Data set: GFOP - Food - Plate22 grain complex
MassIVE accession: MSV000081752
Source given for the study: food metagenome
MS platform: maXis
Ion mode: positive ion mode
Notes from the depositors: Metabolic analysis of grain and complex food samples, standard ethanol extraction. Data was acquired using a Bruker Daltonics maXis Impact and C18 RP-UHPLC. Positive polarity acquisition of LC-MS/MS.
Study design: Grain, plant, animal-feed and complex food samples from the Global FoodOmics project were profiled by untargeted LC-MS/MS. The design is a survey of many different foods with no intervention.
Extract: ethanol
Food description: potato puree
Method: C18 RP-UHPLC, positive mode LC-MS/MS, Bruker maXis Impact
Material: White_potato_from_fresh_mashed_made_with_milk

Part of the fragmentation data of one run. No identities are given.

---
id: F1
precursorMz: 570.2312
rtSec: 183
mz_values: [521.242, 521.744, 110.071, 389.204, 555.254, 403.200, 522.245, 570.232, 150.058, 512.239, 389.705, 113.070, 237.088, 512.740, 270.109, 446.717, 403.700, 141.065]
intensity_values: [1000, 585, 555, 456, 271, 256, 215, 207, 198, 187, 174, 171, 167, 154, 144, 142, 125, 104]

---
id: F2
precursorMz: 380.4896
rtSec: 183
mz_values: [110.071, 295.167, 113.070, 129.102, 136.077, 310.168, 191.118, 150.058, 269.125, 209.128, 70.066, 156.076, 115.085, 354.695, 112.084, 249.159, 163.123, 84.044]
intensity_values: [1000, 439, 278, 260, 167, 159, 153, 141, 140, 135, 131, 124, 121, 120, 119, 119, 110, 107]

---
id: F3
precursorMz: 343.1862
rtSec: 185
mz_values: [297.181, 242.125, 251.175, 298.182, 214.144, 196.119, 153.066, 197.129, 283.143, 195.114, 241.119, 146.057, 243.129, 198.113, 129.102, 177.101, 341.204]
intensity_values: [1000, 292, 226, 175, 136, 126, 110, 108, 75, 62, 61, 57, 56, 53, 49, 44, 43]

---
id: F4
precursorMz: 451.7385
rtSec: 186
mz_values: [173.128, 134.044, 191.065, 254.124, 86.097, 197.104, 314.197, 427.277, 414.249, 214.132, 173.055, 174.133, 248.089, 443.274, 297.167, 288.177, 172.109, 325.162]
intensity_values: [1000, 963, 411, 303, 256, 251, 199, 141, 131, 121, 106, 102, 100, 98, 95, 94, 93, 92]

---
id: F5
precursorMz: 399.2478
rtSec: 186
mz_values: [144.080, 129.102, 145.083, 244.128, 147.076, 130.049, 227.101, 256.166, 84.082, 237.161, 313.186, 200.140, 157.097, 183.149, 70.066, 110.095, 245.132, 281.196]
intensity_values: [1000, 430, 375, 361, 297, 159, 117, 115, 98, 96, 87, 80, 72, 61, 58, 55, 54, 54]

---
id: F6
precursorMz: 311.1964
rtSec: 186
mz_values: [311.196, 251.176, 151.123, 211.145, 252.177, 122.083, 152.126]
intensity_values: [1000, 944, 623, 178, 147, 81, 75]

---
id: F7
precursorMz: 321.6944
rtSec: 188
mz_values: [129.102, 116.070, 272.124, 315.166, 84.081, 200.140, 226.119, 201.124, 139.086, 110.071, 70.066, 244.129, 86.097, 182.129, 183.114, 155.119, 297.156, 130.105]
intensity_values: [1000, 634, 415, 312, 250, 195, 186, 157, 144, 124, 113, 96, 87, 73, 72, 65, 61, 57]

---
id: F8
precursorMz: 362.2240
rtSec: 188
mz_values: [301.155, 201.102, 261.121, 129.102, 302.157, 215.138, 202.105, 226.154, 200.095, 156.080, 169.133, 188.070, 185.092, 157.098, 267.131, 163.040, 229.099, 167.081]
intensity_values: [1000, 712, 203, 192, 180, 175, 127, 106, 83, 73, 72, 61, 60, 56, 55, 55, 54, 53]

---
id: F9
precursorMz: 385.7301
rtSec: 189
mz_values: [239.150, 343.209, 313.197, 256.176, 315.214, 197.128, 185.101, 84.045, 272.136, 86.097, 132.102, 240.152, 242.153, 193.133, 105.069, 199.117, 369.189, 207.139]
intensity_values: [1000, 604, 483, 458, 457, 424, 271, 225, 210, 203, 196, 193, 179, 172, 170, 144, 141, 139]

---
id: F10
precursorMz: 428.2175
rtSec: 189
mz_values: [269.107, 110.071, 264.123, 397.165, 380.172, 266.125, 217.118, 363.176, 235.118, 302.145, 341.149, 324.654, 166.060, 120.081, 70.066, 380.673, 391.173, 101.071]
intensity_values: [1000, 966, 894, 796, 623, 574, 535, 496, 455, 435, 370, 345, 343, 330, 307, 305, 296, 290]

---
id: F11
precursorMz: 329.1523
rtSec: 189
mz_values: [329.153, 269.131, 169.079, 229.100, 284.212, 121.076, 136.076, 221.129, 327.193, 281.149, 270.134, 223.126, 271.141, 285.213, 181.097, 151.121, 299.143, 122.080]
intensity_values: [1000, 525, 249, 178, 165, 138, 106, 99, 87, 69, 66, 63, 61, 43, 40, 39, 35, 30]

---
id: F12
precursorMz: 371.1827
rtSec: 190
mz_values: [249.087, 157.076, 120.080, 203.082, 231.076, 185.071, 369.202, 267.098, 250.089, 238.117, 175.086, 105.070, 129.102, 207.077, 287.150, 202.073, 310.145, 213.068]
intensity_values: [1000, 556, 496, 304, 280, 277, 271, 258, 185, 152, 151, 145, 141, 128, 122, 122, 115, 111]

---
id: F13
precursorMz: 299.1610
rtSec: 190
mz_values: [120.081, 287.151, 103.054, 121.083, 112.087, 157.108, 70.066, 185.104, 228.101]
intensity_values: [1000, 165, 164, 83, 68, 62, 48, 45, 41]

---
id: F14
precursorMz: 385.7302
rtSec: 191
mz_values: [212.127, 193.134, 239.149, 343.210, 315.215, 197.129, 313.197, 110.071, 256.176, 84.046, 70.066, 120.081, 213.131, 272.134, 132.101, 167.081, 185.099, 213.160]
intensity_values: [1000, 650, 492, 329, 246, 232, 222, 220, 213, 147, 145, 124, 118, 103, 102, 102, 99, 97]

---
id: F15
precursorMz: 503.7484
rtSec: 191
mz_values: [215.139, 459.288, 129.103, 120.081, 240.136, 136.074, 296.181, 460.283, 84.082, 212.103, 210.150, 177.052, 216.138, 501.253, 70.065, 300.126, 217.113, 110.073]
intensity_values: [1000, 487, 465, 179, 145, 141, 138, 132, 130, 124, 119, 118, 114, 111, 109, 108, 107, 105]

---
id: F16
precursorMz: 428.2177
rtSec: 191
mz_values: [264.122, 269.106, 110.071, 399.143, 339.206, 150.078, 129.102, 397.164, 266.125, 70.066, 339.120, 380.171, 341.151, 120.081, 175.074, 363.181, 390.172, 116.069]
intensity_values: [1000, 838, 813, 674, 671, 654, 595, 499, 463, 456, 411, 402, 402, 380, 361, 352, 322, 319]

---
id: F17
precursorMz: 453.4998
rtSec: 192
mz_values: [129.102, 217.118, 175.090, 86.097, 70.066, 203.086, 84.082, 104.052, 157.133, 130.068, 226.154, 240.171, 323.205, 152.146, 102.055, 127.085, 195.111, 243.143]
intensity_values: [1000, 728, 727, 580, 442, 408, 316, 304, 270, 261, 257, 132, 112, 109, 103, 97, 97, 93]

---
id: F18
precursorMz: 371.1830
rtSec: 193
mz_values: [120.081, 287.150, 304.177, 249.086, 103.055, 157.108, 166.086, 84.044, 112.088, 157.076, 121.081, 180.065, 115.087, 369.201, 245.128, 288.156, 129.103, 231.073]
intensity_values: [1000, 401, 147, 118, 102, 92, 83, 82, 81, 73, 68, 64, 55, 51, 50, 50, 44, 44]

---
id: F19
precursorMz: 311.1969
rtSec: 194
mz_values: [311.197, 151.123, 251.175, 211.144, 252.179, 152.126, 265.154, 122.083, 217.134]
intensity_values: [1000, 639, 612, 189, 85, 61, 61, 50, 43]

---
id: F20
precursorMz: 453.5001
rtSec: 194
mz_values: [129.102, 175.089, 196.134, 217.118, 86.097, 70.066, 203.085, 226.155, 130.067, 104.053, 157.133, 84.081, 212.132, 136.075, 240.171, 140.070, 193.133, 178.122]
intensity_values: [1000, 894, 710, 700, 686, 519, 505, 427, 405, 400, 345, 295, 225, 219, 214, 208, 196, 181]

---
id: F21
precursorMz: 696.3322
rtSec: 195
mz_values: [187.144, 447.209, 215.139, 249.108, 696.333, 148.060, 199.108, 448.213, 181.098, 171.112, 286.177, 559.271, 282.144, 231.098, 369.179, 345.142, 188.147, 268.130]
intensity_values: [1000, 723, 527, 495, 447, 300, 292, 219, 203, 183, 183, 154, 144, 137, 132, 128, 120, 114]

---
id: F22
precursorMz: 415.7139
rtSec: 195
mz_values: [272.136, 403.177, 315.178, 375.182, 200.103, 201.087, 255.109, 404.179, 273.138, 227.114, 84.045, 183.149, 316.180, 183.125, 213.087, 376.184, 200.151, 112.087]
intensity_values: [1000, 710, 604, 461, 216, 169, 165, 153, 131, 114, 105, 104, 98, 98, 92, 92, 87, 78]

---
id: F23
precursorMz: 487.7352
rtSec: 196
mz_values: [403.177, 272.136, 200.103, 201.087, 375.182, 315.177, 398.169, 404.179, 238.119, 416.178, 84.045, 183.149, 101.071, 70.066, 218.113, 255.109, 104.053, 155.082]
intensity_values: [1000, 792, 422, 414, 365, 285, 240, 228, 210, 192, 143, 141, 129, 123, 105, 105, 101, 98]

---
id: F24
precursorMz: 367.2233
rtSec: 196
mz_values: [251.103, 159.092, 203.082, 367.221, 308.197, 157.076, 205.096, 221.092, 144.080, 262.191, 132.082, 145.074, 129.102, 265.085, 204.087, 187.086, 110.072, 162.057]
intensity_values: [1000, 672, 592, 330, 293, 217, 211, 201, 172, 155, 138, 121, 117, 111, 104, 104, 100, 95]

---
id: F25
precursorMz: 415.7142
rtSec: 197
mz_values: [272.136, 315.178, 403.177, 375.182, 200.103, 255.109, 201.088, 84.045, 273.138, 227.114, 183.125, 404.180, 200.150, 70.066, 218.115, 213.087, 183.149, 316.181]
intensity_values: [1000, 586, 516, 425, 183, 172, 144, 138, 134, 128, 115, 112, 108, 108, 103, 102, 100, 90]

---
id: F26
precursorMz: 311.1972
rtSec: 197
mz_values: [311.197, 251.176, 151.123, 211.144, 252.178, 152.125, 122.084, 281.184]
intensity_values: [1000, 959, 700, 187, 135, 71, 70, 41]

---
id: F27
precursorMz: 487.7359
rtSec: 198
mz_values: [403.177, 272.135, 244.128, 375.182, 200.104, 238.118, 201.088, 404.180, 129.102, 315.181, 398.167, 217.134, 218.114, 120.081, 255.137, 110.068, 70.066, 341.186]
intensity_values: [1000, 914, 555, 428, 349, 346, 335, 290, 277, 253, 209, 207, 197, 195, 177, 175, 174, 171]

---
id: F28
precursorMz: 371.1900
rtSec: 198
mz_values: [159.092, 160.095, 130.065, 132.079, 144.080, 170.061, 145.082, 133.085, 197.128, 311.178, 129.101, 120.080, 369.171, 162.055, 171.062, 110.072, 136.075, 131.064]
intensity_values: [1000, 532, 454, 444, 339, 297, 273, 251, 221, 210, 185, 172, 159, 144, 140, 134, 130, 120]

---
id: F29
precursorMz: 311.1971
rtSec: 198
mz_values: [311.197, 251.176, 151.123, 211.144, 252.179, 152.127]
intensity_values: [1000, 962, 663, 158, 146, 60]

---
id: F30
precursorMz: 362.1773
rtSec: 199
mz_values: [120.081, 238.119, 186.089, 103.053, 121.084, 166.086, 239.121, 311.136, 284.126, 283.142, 70.066, 266.116]
intensity_values: [1000, 470, 186, 110, 93, 74, 73, 71, 59, 49, 45, 40]

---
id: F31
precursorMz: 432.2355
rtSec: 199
mz_values: [315.156, 121.065, 279.134, 136.076, 297.145, 347.163, 129.102, 316.159, 249.089, 288.204, 432.234, 84.081, 371.165, 329.151, 210.118, 86.097, 238.117, 267.099]
intensity_values: [1000, 717, 594, 424, 423, 331, 324, 304, 287, 255, 239, 236, 224, 219, 194, 188, 179, 177]

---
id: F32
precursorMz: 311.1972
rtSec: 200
mz_values: [251.176, 311.197, 151.123, 211.144, 252.179, 137.107, 152.126, 197.129]
intensity_values: [1000, 961, 627, 143, 138, 135, 61, 49]

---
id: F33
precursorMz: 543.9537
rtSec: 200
mz_values: [299.209, 136.076, 129.102, 286.140, 183.149, 143.118, 396.262, 200.104, 201.086, 84.082, 171.114, 147.076, 497.249, 281.197, 233.129, 201.124, 84.045, 70.066]
intensity_values: [1000, 956, 948, 748, 737, 630, 626, 576, 534, 477, 411, 377, 354, 345, 332, 329, 258, 257]

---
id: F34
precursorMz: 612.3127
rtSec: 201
mz_values: [217.118, 110.071, 129.102, 199.181, 243.144, 226.119, 209.092, 227.176, 86.097, 589.298, 199.108, 218.121, 70.066, 184.108, 589.797, 341.219, 606.643, 575.298]
intensity_values: [1000, 293, 291, 241, 234, 233, 173, 155, 151, 126, 116, 110, 86, 79, 78, 78, 63, 61]

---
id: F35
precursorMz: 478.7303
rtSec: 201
mz_values: [215.139, 129.102, 136.076, 127.087, 175.090, 235.144, 70.067, 398.168, 238.118, 104.053, 216.142, 86.097, 245.075, 84.083, 261.093, 200.105, 157.133, 110.072]
intensity_values: [1000, 535, 522, 341, 230, 155, 127, 115, 110, 105, 100, 93, 92, 85, 77, 74, 66, 61]

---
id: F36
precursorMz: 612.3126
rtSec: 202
mz_values: [217.118, 129.102, 110.072, 226.119, 243.146, 209.092, 199.180, 86.097, 70.066, 218.121, 120.081, 227.176, 199.109, 133.061, 589.295, 193.083, 227.105, 342.131]
intensity_values: [1000, 375, 307, 292, 276, 271, 256, 183, 182, 178, 176, 167, 137, 133, 96, 91, 73, 71]

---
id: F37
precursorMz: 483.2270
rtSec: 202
mz_values: [129.102, 127.087, 175.089, 86.096, 104.054, 84.082, 245.076, 238.119, 136.075, 399.170, 84.044, 261.093, 110.071, 197.128, 251.102, 406.211, 240.134, 260.103]
intensity_values: [1000, 792, 543, 188, 181, 180, 179, 156, 148, 133, 132, 115, 113, 105, 103, 102, 102, 100]

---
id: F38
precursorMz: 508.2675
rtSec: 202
mz_values: [133.061, 129.102, 229.101, 240.135, 386.204, 239.151, 201.106, 369.178, 340.133, 153.103, 86.097, 286.139, 157.097, 222.124, 351.168, 399.208, 368.194, 232.128]
intensity_values: [1000, 562, 369, 315, 285, 269, 262, 184, 157, 142, 140, 125, 119, 117, 114, 111, 105, 101]

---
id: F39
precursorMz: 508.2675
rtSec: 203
mz_values: [133.061, 129.102, 229.101, 240.135, 201.106, 239.151, 386.205, 369.178, 340.134, 86.097, 153.103, 286.139, 157.097, 351.167, 209.092, 222.123, 72.082, 399.207]
intensity_values: [1000, 676, 352, 324, 316, 298, 281, 168, 152, 141, 140, 134, 128, 124, 120, 119, 115, 109]

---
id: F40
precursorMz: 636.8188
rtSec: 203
mz_values: [129.103, 258.109, 386.205, 240.135, 243.110, 259.094, 373.136, 239.151, 229.101, 355.127, 390.163, 276.119, 369.179, 399.206, 132.077, 201.106, 241.082, 342.184]
intensity_values: [1000, 886, 853, 767, 765, 756, 751, 715, 678, 674, 535, 502, 490, 470, 449, 442, 422, 388]

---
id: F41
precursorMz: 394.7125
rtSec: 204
mz_values: [241.130, 286.151, 371.241, 258.156, 269.125, 132.102, 86.097, 102.055, 197.129, 84.045, 112.087, 243.134, 199.108, 157.108, 227.103, 372.246, 354.215, 242.131]
intensity_values: [1000, 859, 815, 487, 405, 396, 382, 342, 303, 282, 252, 236, 224, 195, 195, 152, 133, 126]

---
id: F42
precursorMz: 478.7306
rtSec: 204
mz_values: [223.156, 251.150, 110.072, 229.154, 178.134, 129.102, 224.158, 238.119, 398.168, 138.065, 136.076, 230.158, 206.129, 120.082, 252.153, 226.155, 86.097]
intensity_values: [1000, 556, 321, 271, 238, 125, 100, 90, 82, 78, 61, 58, 56, 55, 55, 43, 42]

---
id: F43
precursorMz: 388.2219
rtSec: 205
mz_values: [120.081, 129.102, 84.081, 186.124, 240.135, 121.084, 72.082, 132.102, 86.097, 105.070, 183.150, 315.169, 244.130, 130.105, 102.055, 103.054, 84.045, 197.128]
intensity_values: [1000, 790, 195, 187, 170, 110, 94, 92, 91, 72, 68, 66, 64, 63, 61, 61, 57, 57]

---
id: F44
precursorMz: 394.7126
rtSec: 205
mz_values: [241.129, 286.152, 371.240, 258.157, 132.101, 86.096, 197.129, 269.124, 102.055, 199.109, 393.147, 129.102, 84.045, 112.087, 136.075, 243.136, 227.102, 130.049]
intensity_values: [1000, 838, 811, 466, 457, 420, 401, 387, 372, 319, 293, 290, 281, 276, 253, 215, 205, 189]

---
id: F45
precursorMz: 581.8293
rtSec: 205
mz_values: [120.081, 129.102, 219.150, 581.830, 228.135, 186.124, 166.086, 240.135, 143.119, 171.112, 223.107, 315.166, 532.292, 243.134, 220.152, 443.261, 229.134, 532.794]
intensity_values: [1000, 567, 502, 350, 294, 260, 244, 232, 184, 165, 161, 153, 141, 132, 124, 121, 116, 115]

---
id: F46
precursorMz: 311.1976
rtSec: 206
mz_values: [311.198, 251.176, 151.123, 137.107, 197.129, 211.145, 252.179, 152.126, 138.110]
intensity_values: [1000, 658, 401, 288, 125, 106, 96, 39, 27]

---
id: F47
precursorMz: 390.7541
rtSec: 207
mz_values: [244.130, 147.077, 183.150, 129.103, 130.049, 136.076, 120.081, 84.081, 181.134, 341.255, 70.066, 211.145, 323.245, 197.165, 169.134, 227.103, 200.176, 110.071]
intensity_values: [1000, 808, 759, 650, 516, 502, 463, 400, 370, 346, 312, 281, 253, 251, 246, 226, 194, 170]

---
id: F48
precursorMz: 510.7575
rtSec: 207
mz_values: [229.155, 129.102, 133.061, 136.076, 70.066, 202.082, 244.129, 230.157, 240.135, 174.088, 86.097, 104.053, 84.082, 203.088, 169.134, 102.056, 175.089, 182.081]
intensity_values: [1000, 591, 208, 176, 174, 169, 166, 163, 153, 142, 136, 132, 110, 109, 102, 96, 94, 93]

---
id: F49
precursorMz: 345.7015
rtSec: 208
mz_values: [110.071, 223.156, 178.134, 251.150, 70.066, 230.113, 213.087, 224.158, 206.129, 138.066, 111.074, 179.138, 86.097, 330.192, 252.154, 198.112]
intensity_values: [1000, 692, 393, 366, 122, 108, 106, 98, 77, 73, 54, 51, 51, 49, 47, 43]

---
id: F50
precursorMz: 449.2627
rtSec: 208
mz_values: [129.102, 86.097, 157.133, 177.055, 178.058, 70.066, 84.081, 195.113, 145.028, 226.155, 133.060, 324.156, 171.113, 185.128, 132.103, 243.137, 227.104, 152.144]
intensity_values: [1000, 772, 728, 642, 542, 437, 333, 313, 280, 247, 242, 217, 199, 194, 177, 168, 167, 158]

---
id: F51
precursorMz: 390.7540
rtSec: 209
mz_values: [136.076, 183.149, 130.050, 248.128, 147.076, 129.103, 120.081, 198.114, 244.130, 84.080, 110.070, 70.066, 211.144, 235.143, 377.171, 155.081, 84.045, 228.110]
intensity_values: [1000, 463, 448, 395, 367, 297, 247, 240, 231, 194, 164, 158, 153, 122, 107, 106, 103, 94]

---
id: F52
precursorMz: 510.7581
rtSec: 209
mz_values: [129.102, 136.077, 229.153, 226.155, 70.066, 244.131, 116.070, 84.082, 346.153, 147.077, 133.061, 169.134, 286.134, 110.071, 231.124, 120.081, 175.090, 197.128]
intensity_values: [1000, 443, 408, 374, 340, 337, 313, 305, 289, 285, 282, 231, 209, 208, 203, 194, 192, 187]

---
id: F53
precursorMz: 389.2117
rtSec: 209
mz_values: [136.076, 248.128, 183.149, 130.049, 120.081, 129.101, 147.076, 110.072, 198.113, 70.066, 235.144, 211.145, 212.127, 244.129, 137.080, 270.119, 84.081, 181.133]
intensity_values: [1000, 436, 406, 322, 321, 283, 262, 251, 222, 219, 197, 188, 156, 139, 125, 124, 119, 111]

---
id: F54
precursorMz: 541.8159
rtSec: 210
mz_values: [244.130, 147.076, 216.099, 530.296, 216.135, 245.132, 129.102, 227.103, 130.050, 512.285, 303.131, 70.066, 105.066, 431.227, 531.297]
intensity_values: [1000, 379, 167, 145, 142, 135, 99, 95, 89, 76, 64, 54, 51, 47, 42]

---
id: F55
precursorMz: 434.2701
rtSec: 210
mz_values: [244.130, 147.076, 129.102, 216.135, 130.050, 315.203, 297.192, 428.288, 353.220, 227.103, 169.134, 70.066, 245.133, 369.250, 256.167, 254.151, 84.081, 197.129]
intensity_values: [1000, 604, 511, 326, 239, 222, 197, 181, 158, 155, 152, 148, 147, 140, 136, 111, 108, 97]

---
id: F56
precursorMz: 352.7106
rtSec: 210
mz_values: [110.071, 223.156, 251.151, 178.134, 147.076, 130.050, 244.130, 224.159, 70.066, 206.130, 138.066, 311.198, 252.154, 111.074, 227.103, 86.097, 330.193, 183.149]
intensity_values: [1000, 864, 524, 439, 149, 135, 132, 113, 110, 105, 83, 80, 79, 75, 74, 65, 58, 56]

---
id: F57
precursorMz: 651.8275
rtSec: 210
mz_values: [197.129, 494.237, 244.129, 494.736, 187.144, 215.139, 298.175, 544.763, 173.127, 545.262, 86.097, 263.138, 201.124, 217.120, 495.237, 535.755, 129.102, 284.160]
intensity_values: [1000, 886, 849, 639, 484, 389, 369, 352, 329, 324, 306, 271, 241, 239, 237, 237, 224, 211]

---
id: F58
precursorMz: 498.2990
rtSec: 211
mz_values: [244.130, 147.077, 129.103, 130.049, 263.139, 86.097, 70.066, 110.071, 136.076, 326.183, 227.103, 245.133, 443.263, 425.252, 84.081, 169.133, 426.242, 197.129]
intensity_values: [1000, 530, 450, 146, 139, 138, 130, 129, 127, 125, 118, 118, 114, 97, 94, 91, 80, 79]

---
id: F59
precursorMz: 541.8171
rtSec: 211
mz_values: [244.130, 147.077, 216.099, 216.135, 245.133, 530.296, 129.103, 227.103, 130.050, 512.286, 303.131, 70.066, 105.066, 431.227, 531.299, 198.125]
intensity_values: [1000, 413, 181, 167, 147, 146, 130, 104, 101, 77, 74, 64, 58, 46, 45, 43]

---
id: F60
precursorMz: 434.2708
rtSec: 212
mz_values: [244.130, 129.102, 147.077, 216.136, 130.050, 315.205, 227.103, 84.082, 169.135, 70.066, 136.076, 297.193, 428.290, 315.159, 369.252, 256.167, 110.072, 353.221]
intensity_values: [1000, 760, 676, 337, 334, 242, 208, 207, 202, 201, 197, 187, 176, 159, 159, 158, 154, 149]

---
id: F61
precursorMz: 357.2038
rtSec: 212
mz_values: [311.198, 243.135, 242.127, 197.130, 193.134, 312.202, 265.191, 195.115, 212.120, 153.067, 210.139, 241.118, 196.121, 235.147, 142.073, 120.082, 199.071, 244.138]
intensity_values: [1000, 310, 258, 177, 129, 110, 108, 83, 72, 67, 61, 60, 56, 51, 49, 49, 45, 44]

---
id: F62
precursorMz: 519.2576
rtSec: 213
mz_values: [217.119, 246.125, 110.072, 516.732, 274.121, 517.231, 266.126, 438.704, 314.173, 461.216, 70.066, 363.180, 159.092, 235.121, 269.108, 397.170, 101.071, 132.081]
intensity_values: [1000, 917, 811, 715, 642, 515, 498, 486, 427, 387, 361, 319, 302, 299, 299, 295, 286, 268]

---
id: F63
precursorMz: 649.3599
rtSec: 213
mz_values: [387.227, 183.150, 211.145, 388.230, 268.168, 235.145, 136.076, 369.216, 272.162, 290.173, 263.141, 184.153, 212.148, 203.104, 70.067]
intensity_values: [1000, 620, 455, 246, 189, 149, 139, 100, 95, 94, 93, 68, 60, 50, 41]

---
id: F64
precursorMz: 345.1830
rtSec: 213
mz_values: [345.183, 285.161, 137.108, 197.130, 286.165, 343.170, 103.055, 131.050, 107.050, 283.149, 315.173]
intensity_values: [1000, 762, 283, 176, 115, 102, 99, 88, 69, 66, 35]

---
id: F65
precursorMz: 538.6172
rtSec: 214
mz_values: [129.101, 299.206, 200.101, 201.086, 136.074, 183.148, 84.080, 528.282, 497.243, 233.127, 281.195, 396.258, 480.217, 84.044, 528.783, 200.138, 101.070, 70.066]
intensity_values: [1000, 894, 784, 703, 662, 514, 479, 477, 458, 420, 395, 371, 369, 325, 304, 263, 254, 235]

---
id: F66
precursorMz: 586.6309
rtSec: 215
mz_values: [129.101, 299.205, 200.101, 201.084, 136.074, 183.148, 528.282, 84.080, 281.196, 471.172, 218.112, 233.129, 497.246, 396.259, 101.070, 70.065, 200.138, 244.128]
intensity_values: [1000, 697, 630, 562, 517, 381, 322, 310, 281, 261, 247, 233, 233, 217, 211, 188, 186, 170]

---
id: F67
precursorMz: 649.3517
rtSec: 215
mz_values: [387.221, 183.148, 211.142, 388.225, 268.163, 136.074, 235.142, 290.169, 263.135, 369.212, 272.159, 129.100, 212.146, 184.150, 70.065, 244.127, 300.150, 177.085]
intensity_values: [1000, 670, 460, 209, 200, 195, 127, 117, 97, 94, 93, 77, 77, 73, 61, 57, 47, 45]

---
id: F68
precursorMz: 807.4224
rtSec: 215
mz_values: [807.422, 299.206, 129.101, 183.147, 281.195, 218.112, 233.127, 200.137, 84.081, 271.211, 300.206, 201.087, 200.102, 182.128, 261.120, 282.180, 428.242, 763.404]
intensity_values: [1000, 643, 245, 229, 176, 143, 124, 119, 114, 111, 109, 103, 99, 95, 80, 77, 73, 65]

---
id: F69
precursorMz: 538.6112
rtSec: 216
mz_values: [136.073, 299.134, 129.100, 327.128, 299.202, 200.099, 116.068, 201.083, 84.079, 233.124, 183.145, 215.134, 497.238, 300.138, 70.065, 528.274, 281.192, 137.076]
intensity_values: [1000, 712, 302, 282, 162, 156, 155, 145, 122, 91, 91, 90, 89, 83, 81, 78, 76, 69]

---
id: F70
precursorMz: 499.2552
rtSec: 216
mz_values: [324.149, 133.058, 185.161, 86.095, 227.098, 195.109, 213.156, 129.099, 296.153, 185.088, 437.231, 157.094, 409.236, 325.152, 246.139, 199.104, 411.180, 342.196]
intensity_values: [1000, 781, 682, 548, 424, 414, 376, 325, 236, 213, 200, 198, 192, 183, 182, 182, 182, 172]

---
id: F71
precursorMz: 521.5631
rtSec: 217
mz_values: [110.069, 185.161, 86.095, 407.174, 129.100, 246.119, 217.114, 136.073, 70.065, 274.113, 374.145, 150.056, 516.718, 266.117, 314.167, 212.100, 363.171, 155.088]
intensity_values: [1000, 864, 622, 557, 533, 427, 424, 365, 356, 251, 209, 203, 189, 188, 186, 179, 175, 174]

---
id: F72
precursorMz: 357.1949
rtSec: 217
mz_values: [311.191, 256.138, 265.186, 313.149, 196.116, 312.195, 265.128, 211.138, 283.139, 153.063, 200.103, 255.130, 357.192, 198.087, 295.140, 209.124, 355.194, 198.107]
intensity_values: [1000, 237, 218, 186, 141, 135, 120, 99, 90, 88, 80, 72, 66, 66, 64, 63, 51, 46]

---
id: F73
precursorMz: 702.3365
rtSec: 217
mz_values: [187.140, 215.135, 459.235, 129.099, 199.104, 261.142, 244.124, 181.093, 171.110, 86.095, 229.149, 369.170, 227.101, 559.265, 148.058, 286.171, 226.151, 230.106]
intensity_values: [1000, 585, 482, 387, 373, 353, 320, 281, 276, 259, 252, 218, 217, 216, 184, 183, 181, 168]

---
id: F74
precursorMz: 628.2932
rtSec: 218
mz_values: [129.100, 369.171, 240.130, 229.096, 258.105, 373.129, 355.119, 259.089, 597.261, 243.105, 351.161, 201.102, 521.264, 466.222, 241.078, 148.058, 342.178, 276.114]
intensity_values: [1000, 938, 746, 743, 737, 662, 625, 625, 603, 594, 562, 537, 442, 407, 400, 386, 383, 383]
